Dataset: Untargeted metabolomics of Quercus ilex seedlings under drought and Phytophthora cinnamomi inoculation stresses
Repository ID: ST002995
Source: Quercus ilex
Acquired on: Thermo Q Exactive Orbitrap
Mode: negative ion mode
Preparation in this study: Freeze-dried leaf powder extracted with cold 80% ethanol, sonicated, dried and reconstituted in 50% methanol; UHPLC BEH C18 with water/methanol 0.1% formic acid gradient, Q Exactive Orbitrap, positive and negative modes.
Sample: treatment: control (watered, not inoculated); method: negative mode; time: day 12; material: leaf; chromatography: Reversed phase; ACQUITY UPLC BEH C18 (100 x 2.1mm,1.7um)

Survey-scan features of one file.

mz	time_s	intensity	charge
110.9757	681	3.3e6	-
549.2443	681	7.2e5	1
353.2152	683	1.1e6	1
555.2839	684	2.3e6	1
505.3324	685	1.3e6	1
573.3194	685	1.0e6	-
591.2777	685	7.0e5	-
483.2727	687	1.1e6	1
318.9518	688	5.3e5	-
116.9284	689	3.5e6	-
362.9406	689	2.2e6	-
505.3326	691	6.0e5	-
514.8927	691	4.6e6	-
459.3267	691	8.5e5	1
792.8595	693	7.0e5	-
582.8803	696	3.3e6	-
449.3121	696	1.5e6	1
718.8549	697	1.7e6	-
650.8677	698	2.4e6	-
555.2838	699	2.4e6	1
112.9817	700	2.0e6	-
724.8718	701	1.3e6	-
571.2883	701	9.1e5	1
656.8847	702	2.3e6	-
581.2996	702	5.8e5	-
385.9385	703	8.9e5	-
407.1871	703	5.3e5	-
337.2052	706	2.2e6	1
483.2726	706	8.5e5	-
786.8427	708	9.9e5	1
110.9757	710	3.2e6	-
854.8307	711	6.4e5	1
721.5705	712	7.6e5	-
739.5293	712	6.6e5	1
112.9817	713	2.0e6	-
653.5836	713	9.0e5	1
367.2307	713	5.2e5	-
430.9279	714	8.5e5	-
752.8194	714	6.5e5	-
383.3528	715	6.2e5	-
